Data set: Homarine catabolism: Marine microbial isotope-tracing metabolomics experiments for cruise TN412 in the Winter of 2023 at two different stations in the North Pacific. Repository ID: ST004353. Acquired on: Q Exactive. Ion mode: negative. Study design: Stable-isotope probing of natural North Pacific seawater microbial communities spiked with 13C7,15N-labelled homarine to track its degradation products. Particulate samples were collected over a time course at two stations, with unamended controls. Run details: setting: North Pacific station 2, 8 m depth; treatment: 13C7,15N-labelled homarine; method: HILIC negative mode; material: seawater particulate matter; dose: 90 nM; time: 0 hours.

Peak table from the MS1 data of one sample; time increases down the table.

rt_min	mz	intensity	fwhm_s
15.59	191.057	1.0e5	8
15.59	146.046	6.8e4	8
15.59	255.100	6.5e4	8
15.59	92.013	6.4e4	28
15.59	149.082	5.7e4	20
15.59	192.077	5.6e4	8
15.59	123.067	5.6e4	31
15.59	155.045	5.4e4	17
15.59	132.039	5.3e4	20
15.59	78.918	5.2e4	13
15.59	182.056	4.9e4	11
15.59	186.067	4.4e4	5
15.59	160.070	4.4e4	23
15.60	93.008	4.3e5	20
15.60	108.019	4.3e5	27
15.60	161.046	2.4e5	26
15.60	104.024	1.5e5	11
15.60	135.067	1.1e5	26
15.60	217.073	6.7e4	11
15.60	85.003	6.1e4	25
15.60	101.034	5.3e4	31
15.60	185.046	5.2e4	25
15.62	213.089	1.2e5	17
15.62	118.004	7.1e4	26
15.62	151.070	4.7e4	9
15.63	210.908	1.0e5	43
15.63	119.048	5.6e4	24
15.63	196.928	5.4e4	25
15.63	188.082	5.0e4	25
15.65	176.065	6.0e4	20
15.65	167.057	5.9e4	12
15.65	64.005	5.1e4	6
15.66	76.987	3.3e5	17
15.66	141.066	5.6e4	21
15.66	187.081	4.9e4	20
15.66	139.062	4.9e4	23
15.68	242.105	6.9e4	16
15.68	89.023	4.9e4	14
15.71	252.921	8.5e4	54
15.71	268.899	5.1e4	22
15.73	61.017	3.2e5	8
15.73	61.017	2.5e5	10
15.73	170.047	5.5e4	22
15.73	187.073	4.6e4	18
15.74	216.089	1.8e5	17
15.74	160.062	1.5e5	23
15.74	150.030	1.5e5	26
15.74	225.089	1.4e5	26
15.74	84.027	1.4e5	19
15.74	162.078	1.2e5	12
15.74	180.077	1.1e5	11
15.74	95.060	9.9e4	28
15.74	192.077	7.3e4	10
15.74	115.050	6.9e4	18
15.74	168.077	5.8e4	8
15.74	109.003	5.8e4	23
15.74	119.043	5.3e4	19
15.74	168.041	4.8e4	21
15.74	129.045	4.8e4	22
15.74	220.084	4.6e4	20
15.76	117.020	1.0e5	11
15.76	230.105	7.2e4	30
15.76	61.004	6.9e4	17
15.76	66.017	6.4e4	17
15.76	96.019	5.4e4	32
15.76	223.073	5.2e4	15
15.76	215.094	5.2e4	21
15.76	153.030	4.7e4	18
15.76	134.054	4.4e4	13
15.77	97.003	7.1e4	25
15.77	69.016	5.1e4	27
15.77	68.024	4.9e4	11
15.79	218.105	5.4e4	11
15.79	122.054	5.0e4	25
15.79	172.070	4.6e4	7
15.81	93.020	5.1e4	11
15.81	103.029	4.7e4	22
15.82	182.056	4.4e4	5
15.84	194.930	1.7e5	39
15.84	141.030	6.9e4	14
15.84	128.034	5.8e4	20
15.84	148.070	4.8e4	10
15.84	189.041	4.6e4	12
15.85	155.035	7.2e4	17
15.85	197.083	4.8e4	22
15.87	117.091	7.2e4	28
15.87	184.007	6.7e4	38
15.87	144.019	5.2e4	22
15.87	249.970	5.1e4	25
15.89	115.029	1.2e5	26
15.89	255.100	7.0e4	8
15.89	239.105	7.0e4	26
15.89	131.060	6.3e4	28
15.89	190.062	6.2e4	24
15.90	115.075	2.0e5	22
15.90	117.020	9.7e4	5
15.90	234.923	5.3e4	17
15.90	80.024	4.8e4	8
15.90	110.037	4.6e4	6
15.93	121.028	1.0e5	20
